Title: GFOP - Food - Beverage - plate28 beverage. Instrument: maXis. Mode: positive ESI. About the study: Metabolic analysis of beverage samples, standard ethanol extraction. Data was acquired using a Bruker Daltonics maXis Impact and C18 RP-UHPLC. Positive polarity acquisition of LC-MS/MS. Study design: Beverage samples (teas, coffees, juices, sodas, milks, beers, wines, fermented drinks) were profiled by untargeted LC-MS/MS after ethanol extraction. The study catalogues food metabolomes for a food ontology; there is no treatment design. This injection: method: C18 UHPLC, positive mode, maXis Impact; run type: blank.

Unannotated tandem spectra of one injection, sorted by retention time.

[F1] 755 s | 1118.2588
309.2782:18 310.2838:6 353.3052:2 569.3081:2 569.3986:2 613.4318:2 1030.2213:2 1039.2108:2 1051.7090:3 1052.2235:4 1074.2289:2 1116.2814:2 1116.7432:2 1118.2587:100

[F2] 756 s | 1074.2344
265.2560:1 309.2788:17 310.2831:5 311.2837:1 355.0719:1 359.0283:1 365.1070:1 371.0991:1 481.2621:1 525.2918:1 1071.2306:1 1071.7527:1 1072.2483:1 1074.2323:100

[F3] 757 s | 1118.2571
309.2789:20 310.2816:3 525.2841:2 569.3093:2 569.4047:2 1031.2036:2 1039.2062:2 1051.7133:2 1052.2257:2 1073.7456:2 1115.7819:2 1118.2578:100

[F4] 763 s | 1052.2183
265.2529:1 309.2791:17 310.2820:5 311.2834:1 365.1040:1 525.3850:1 745.5064:1 1048.2101:1 1049.2406:1 1049.7338:2 1050.2295:1 1050.2802:1 1052.2189:100

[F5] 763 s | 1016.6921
283.2625:6 309.2810:14 310.2851:6 1014.1863:2 1016.6935:100

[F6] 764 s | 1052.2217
265.2534:1 309.2790:17 310.2817:4 311.2779:1 569.4061:1 1016.6954:1 1048.2125:1 1048.7196:1 1049.2307:1 1049.7408:2 1050.2446:1 1052.2191:100

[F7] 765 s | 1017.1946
283.2625:6 309.2775:19 310.2792:4 1017.1985:100

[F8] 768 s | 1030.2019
95.0841:1 265.2516:1 283.2647:1 309.2784:16 310.2788:3 1026.2034:2 1026.6932:1 1027.2111:1 1027.7211:2 1028.2240:1 1030.2067:100

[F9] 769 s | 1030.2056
265.2510:1 309.2784:13 310.2833:3 833.5661:1 995.1880:1 1026.2009:1 1026.7058:1 1027.2197:2 1028.2365:1 1030.2059:100

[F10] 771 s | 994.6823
283.2597:8 309.2805:18 310.2823:4 994.6843:100

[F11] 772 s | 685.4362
197.0765:5 685.4351:100

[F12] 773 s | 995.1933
283.2632:5 309.2798:12 310.2867:5 405.9222:4 993.1998:3 995.1874:100

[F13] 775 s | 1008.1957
309.2786:15 310.2814:5 973.1680:1 1004.1907:2 1004.6923:2 1005.2005:2 1008.1939:100

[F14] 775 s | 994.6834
283.2602:5 309.2769:9 310.2839:4 353.2964:3 992.1868:4 994.6820:100

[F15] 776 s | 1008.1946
247.2411:1 265.2518:1 309.2769:13 310.2822:4 569.4074:1 1004.1886:2 1004.6923:1 1005.2072:1 1005.7219:1 1006.2113:1 1008.1945:100

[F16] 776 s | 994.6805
283.2649:6 309.2797:15 994.6821:100

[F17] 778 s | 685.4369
365.1004:5 683.6376:4 685.4379:100

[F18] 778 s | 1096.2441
309.2785:18 310.2775:4 569.3187:2 1008.1826:4 1008.6940:3 1017.2075:4 1017.7045:3 1029.7002:8 1030.2090:8 1030.7045:7 1051.7086:4 1052.7319:3 1053.2285:2 1096.2446:100

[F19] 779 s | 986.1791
283.2644:2 309.2787:12 310.2834:3 982.1851:3 982.6789:7 983.1820:4 984.6785:2 986.1813:100

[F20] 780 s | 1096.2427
309.2788:19 310.2840:6 1008.1956:7 1008.6943:5 1009.1939:3 1016.7006:4 1017.2061:4 1017.6907:3 1029.7029:7 1030.2139:8 1030.7114:7 1051.7296:3 1052.2316:4 1096.2437:100

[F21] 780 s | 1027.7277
247.2402:3 265.2548:9 266.2519:4 307.2607:3 309.2784:100 310.2820:19 525.3813:4 994.6638:3 995.1821:3 995.6973:3 1025.1865:6 1025.7050:6 1026.2003:9 1027.7239:15

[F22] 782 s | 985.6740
265.2515:2 309.2784:20 310.2839:5 365.1047:5 981.6782:3 982.1816:8 982.6743:4 983.1782:3 983.6732:2 985.6787:100

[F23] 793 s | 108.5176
57.9380:100 88.0047:70 97.0108:96 99.9479:50 101.9479:76 102.9557:30 106.0148:66
